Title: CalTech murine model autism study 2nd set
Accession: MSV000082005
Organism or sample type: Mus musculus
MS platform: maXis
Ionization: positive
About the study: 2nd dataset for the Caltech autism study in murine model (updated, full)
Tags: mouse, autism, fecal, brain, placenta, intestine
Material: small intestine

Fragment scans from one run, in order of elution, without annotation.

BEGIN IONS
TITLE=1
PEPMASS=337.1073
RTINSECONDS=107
76.0390 14
82.0356 12
86.0970 13
100.0454 12
103.0542 12
130.0878 12
148.0739 13
167.0283 10
174.0779 10
182.0573 10
186.0850 18
188.9838 12
189.0368 25
190.0329 29
201.0491 13
202.9543 13
221.0357 11
224.9489 12
235.1095 11
244.1644 10
253.0366 12
262.0621 10
282.0142 11
282.0793 10
300.0420 11
329.1570 12
332.1519 13
337.1033 100
END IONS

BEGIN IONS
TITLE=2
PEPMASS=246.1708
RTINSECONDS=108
85.0277 25
86.0956 7
87.0992 5
115.9826 5
134.0121 5
147.0794 7
164.9863 5
187.1044 9
204.0845 5
228.9771 6
236.0396 6
238.1009 6
239.0626 8
246.1730 100
END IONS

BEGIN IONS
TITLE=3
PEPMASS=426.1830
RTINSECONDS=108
110.0733 77
112.0800 11
129.1072 11
139.0497 16
176.1079 13
229.0979 18
230.0960 14
231.0320 17
245.1231 15
254.1386 18
262.0649 12
278.8596 14
279.1023 13
282.0372 25
288.1628 12
298.9098 14
300.1199 12
308.0692 12
311.1166 30
312.9817 13
329.1439 15
355.6558 12
368.1362 15
391.7264 11
413.2254 11
421.9053 22
424.5018 29
426.1787 100
END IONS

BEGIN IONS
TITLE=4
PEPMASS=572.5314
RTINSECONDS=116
129.1021 14
136.0771 17
149.0095 21
156.0874 16
167.0664 12
185.0994 12
199.0574 12
219.0294 11
259.1510 11
287.1457 14
324.1424 11
353.0662 16
357.1938 14
369.0989 12
369.7658 11
398.2352 19
413.1911 11
416.1200 11
477.9840 18
504.9433 12
526.5145 100
527.0108 21
547.0247 12
565.9230 16
568.0403 12
570.2157 12
570.5008 14
570.5604 13
END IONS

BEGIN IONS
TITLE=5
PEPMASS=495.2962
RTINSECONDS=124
126.0536 6
147.1102 5
155.0500 5
169.1270 4
205.1161 4
225.0872 11
233.0591 5
241.0994 4
284.0648 4
311.0878 5
337.1026 5
372.1512 4
382.1595 11
433.7104 4
433.8634 4
439.7209 5
442.6622 4
453.2662 8
456.2478 4
466.2586 5
469.7007 5
470.0819 4
478.2751 6
481.7856 5
488.0088 4
493.2735 6
493.4678 5
495.2934 100
END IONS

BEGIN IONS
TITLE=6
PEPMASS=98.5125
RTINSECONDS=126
83.8699 8
86.0067 11
87.0036 100
88.0212 17
90.9460 14
96.0110 36
END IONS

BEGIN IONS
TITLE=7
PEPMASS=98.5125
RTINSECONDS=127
87.0048 100
88.9535 32
96.0086 92
END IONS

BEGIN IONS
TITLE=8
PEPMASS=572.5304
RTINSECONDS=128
86.1067 11
120.0841 9
148.0626 9
186.0800 8
193.0883 9
197.1267 8
213.0880 9
216.0454 8
241.1396 11
342.9291 9
356.1716 9
362.0112 10
409.8284 10
438.9249 10
442.5022 9
467.1371 9
481.0622 8
518.2817 10
526.4287 8
526.5040 100
527.0117 17
528.5045 9
542.9337 8
547.0099 14
556.5078 8
557.3505 12
569.2863 8
570.7565 10
END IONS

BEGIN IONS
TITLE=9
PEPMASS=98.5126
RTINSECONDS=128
87.0025 15
96.0105 21
96.5397 6
98.5121 100
END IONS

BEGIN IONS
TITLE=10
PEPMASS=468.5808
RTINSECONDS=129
86.0954 100
106.0520 15
129.1047 42
147.1184 21
169.1345 26
198.1206 21
217.0840 15
226.1211 39
226.1541 18
297.1209 14
314.1334 24
331.1620 31
344.1814 33
344.6923 40
347.1671 14
359.1852 15
359.2453 17
364.7379 14
373.2248 14
395.2340 14
418.2423 17
422.1671 15
424.4702 14
441.2513 18
446.9246 14
462.2505 30
462.5655 15
462.8718 14
END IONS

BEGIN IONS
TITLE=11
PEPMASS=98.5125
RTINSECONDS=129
87.0087 30
88.9473 19
96.0075 100
END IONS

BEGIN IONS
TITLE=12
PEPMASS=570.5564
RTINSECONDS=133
84.0763 8
129.1023 37
139.1244 7
149.0143 6
171.0845 6
189.0883 6
216.1392 7
217.1410 9
226.1208 8
245.9297 6
257.1542 7
295.1434 6
332.1291 6
342.8823 6
344.1263 6
361.7353 5
433.9606 7
465.7887 6
467.9206 6
490.2304 6
526.5077 21
527.0079 12
528.7286 7
533.2743 7
566.3108 7
567.4933 7
569.0289 6
570.5571 100
END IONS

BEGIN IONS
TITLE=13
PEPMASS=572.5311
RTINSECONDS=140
102.0571 11
103.0593 11
129.1007 15
149.0143 22
168.9799 12
173.1325 12
187.9942 13
194.1320 15
205.1156 12
213.0514 11
229.1201 14
266.9312 15
377.7443 13
451.8843 13
465.4277 13
466.7383 12
516.8420 12
523.2539 13
526.4469 12
526.5032 100
526.5795 12
527.0157 30
528.4998 13
543.4936 19
550.2350 16
566.9589 12
570.6282 12
570.7584 17
END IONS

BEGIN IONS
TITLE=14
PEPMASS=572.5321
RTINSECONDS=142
102.0527 15
164.9871 13
167.1456 14
195.1139 13
215.1366 13
223.0514 16
228.1409 14
278.7831 12
326.1866 14
358.2180 12
386.4431 14
427.0746 16
437.7256 12
447.6611 13
470.0233 20
496.7941 12
498.4748 20
526.5092 100
527.0117 39
532.1071 16
544.0046 12
557.2097 19
560.5102 22
565.2935 13
565.9604 15
566.9502 17
570.2811 18
570.8107 18
END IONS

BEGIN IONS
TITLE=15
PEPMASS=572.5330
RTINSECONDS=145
129.1042 13
148.0448 14
149.0130 13
185.0952 19
231.1318 11
236.9627 16
242.0455 13
244.1332 13
257.1019 15
285.0168 13
360.9834 16
371.8354 13
438.9233 12
454.3739 12
472.1625 11
479.4239 11
499.2281 16
509.2791 12
510.6126 14
526.5016 100
527.0302 20
533.2093 14
543.5109 18
543.9897 17
554.2601 13
560.9710 14
570.2612 14
570.5604 12
END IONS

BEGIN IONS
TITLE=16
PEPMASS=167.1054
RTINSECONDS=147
84.9597 67
102.9607 7
120.9784 10
124.9831 22
125.9870 38
126.9866 12
129.9955 6
143.9972 30
149.0027 7
162.0080 8
163.0095 12
163.0278 10
167.1044 100
END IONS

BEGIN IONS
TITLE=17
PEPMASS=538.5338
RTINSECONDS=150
87.0954 8
113.0613 6
120.0785 10
121.0819 10
129.1042 56
130.0970 7
213.0900 15
240.1355 10
243.1144 7
244.1294 7
260.2039 8
374.1845 9
385.2076 7
403.0332 10
415.1752 8
420.2170 7
433.1555 7
447.1917 7
458.6969 8
470.2128 9
495.9001 8
498.4889 12
507.4897 7
525.2576 8
527.1614 10
531.2078 12
536.2451 7
538.5331 100
END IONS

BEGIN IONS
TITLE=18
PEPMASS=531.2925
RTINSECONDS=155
86.0982 8
104.0559 6
128.0938 3
129.1017 5
130.0856 3
175.1186 6
183.1552 3
235.1093 3
240.1300 4
247.0647 3
258.1500 5
297.1209 3
319.1066 3
335.2039 3
351.1048 3
409.2015 4
430.2369 3
432.2574 4
445.2014 3
453.4478 3
462.9275 3
484.3748 4
505.1582 3
527.9520 3
528.5851 3
529.4541 5
529.6048 4
531.2913 100
END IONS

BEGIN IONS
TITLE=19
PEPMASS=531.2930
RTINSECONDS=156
104.0533 16
143.0933 10
149.8378 12
184.9529 10
187.1086 14
218.1404 12
221.0287 13
228.1175 10
231.1060 14
235.1249 14
245.0858 12
254.1255 11
287.9527 10
308.1759 10
325.1217 12
392.0388 10
424.1242 17
469.1066 11
469.8336 10
486.5213 10
505.7049 15
507.1662 10
513.3186 11
526.2859 15
526.4757 12
528.7938 16
529.5493 10
531.2915 100
END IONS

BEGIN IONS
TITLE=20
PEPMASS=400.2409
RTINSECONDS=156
86.0954 17
120.0800 72
143.1212 100
146.0997 22
157.0964 48
167.0810 44
170.0589 23
171.1161 33
173.1182 17
223.0497 18
224.0712 23
237.1322 19
245.1210 18
247.1513 21
255.1480 34
263.9441 19
273.1552 25
282.0533 23
296.3446 20
320.3799 19
324.9730 28
327.1562 22
343.8706 37
360.2273 25
377.8277 30
392.7556 23
393.7300 24
394.1809 23
END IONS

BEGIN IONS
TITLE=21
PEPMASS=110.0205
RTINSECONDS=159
82.9962 15
87.0059 100
88.0242 22
96.0099 91
99.0140 20
99.0785 12
99.9473 12
105.0190 32
END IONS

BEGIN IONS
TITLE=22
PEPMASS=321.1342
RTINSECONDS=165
115.0353 6
139.0094 3
252.0944 7
259.0301 5
276.9435 10
277.9269 5
288.9203 6
290.8928 9
302.0454 7
304.2699 4
306.2104 5
312.8727 5
321.1306 100
END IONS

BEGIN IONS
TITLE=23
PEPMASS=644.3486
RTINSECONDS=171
86.0975 5
100.9550 4
153.1027 13
176.0535 4
201.1093 10
216.1066 6
226.1268 5
229.1015 7
229.1205 9
230.0601 4
255.1471 5
354.2170 4
376.1718 10
383.7382 4
385.1401 4
450.3377 4
527.1502 5
550.2937 5
559.9874 4
604.3214 6
612.6461 4
635.5405 5
640.7076 5
641.1572 4
641.4611 4
641.7672 4
642.3541 10
644.3516 100
END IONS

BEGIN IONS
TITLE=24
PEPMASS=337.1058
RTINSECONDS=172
84.0238 8
107.0811 8
108.9985 6
124.0081 6
150.0113 6
173.0971 7
177.0121 6
215.1036 7
221.0295 7
237.0933 11
242.9805 8
261.0550 11
264.0611 9
265.0965 8
268.0576 11
306.3557 10
307.1342 10
308.8325 12
319.1543 8
330.1802 12
331.2066 6
337.1018 100
END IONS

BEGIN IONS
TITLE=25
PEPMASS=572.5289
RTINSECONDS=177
86.0978 8
97.9914 10
115.0894 9
143.1198 8
166.0810 10
225.0990 9
250.0836 8
291.9409 7
381.0423 12
387.8605 8
397.7511 10
410.9397 10
433.9419 7
455.2493 9
461.2717 9
469.7232 8
479.3905 8
483.3387 8
488.1224 8
497.8677 8
526.5117 100
527.0070 23
529.1048 9
533.2725 8
542.4543 8
556.9120 8
569.2446 10
569.6420 8
END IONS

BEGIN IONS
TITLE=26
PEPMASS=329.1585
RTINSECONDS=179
84.9581 9
86.0973 12
127.0382 9
185.1167 6
191.1096 7
213.9681 9
215.0899 12
227.0324 11
233.0309 14
243.1150 12
246.9915 8
256.1789 5
261.0126 16
271.0960 11
275.1293 10
281.9888 8
284.0572 6
287.0522 17
293.9933 13
303.0293 12
304.2903 7
307.1854 7
309.9446 11
312.9988 7
329.1558 100
END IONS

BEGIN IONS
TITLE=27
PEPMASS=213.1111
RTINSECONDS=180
84.9600 20
102.9663 5
131.0026 5
143.9976 15
147.0343 6
162.0072 16
163.0160 8
172.9611 6
190.0068 6
190.1438 7
213.1103 100
END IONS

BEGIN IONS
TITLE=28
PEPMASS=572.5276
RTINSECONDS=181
128.1101 6
130.0517 6
207.0612 7
233.0851 7
253.0660 6
266.1288 10
279.1609 6
298.0979 6
309.9159 6
357.1867 6
370.9337 8
380.8736 6
384.1516 7
388.1564 6
389.9075 6
395.4848 12
411.9764 7
414.4552 9
448.9531 8
494.2833 8
497.1045 6
501.7518 6
526.5068 100
527.0011 8
538.5362 9
547.0217 14
547.5260 7
570.3256 9
END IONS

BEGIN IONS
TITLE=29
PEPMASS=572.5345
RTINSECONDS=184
86.0972 7
126.0580 7
131.0013 15
142.9512 8
149.0076 10
153.0092 6
168.1150 7
185.1464 7
200.1750 6
201.1193 6
231.0202 7
284.1405 6
341.1497 6
405.1521 10
413.9465 7
414.0836 7
415.4235 7
438.9001 6
442.5093 7
451.5294 8
475.4918 10
479.1073 6
490.2839 7
526.5078 100
527.0046 21
529.0165 9
529.2448 6
535.5129 8
END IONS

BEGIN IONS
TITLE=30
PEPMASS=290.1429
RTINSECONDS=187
109.0643 8
119.0860 16
120.0843 9
140.1416 11
154.1223 10
165.0063 9
172.9940 10
182.9542 6
184.0724 8
186.1375 9
191.0870 13
200.0439 8
212.9576 9
220.9363 9
244.1326 19
247.0940 12
255.1776 8
265.0659 7
269.9933 8
274.1140 8
290.1421 100
END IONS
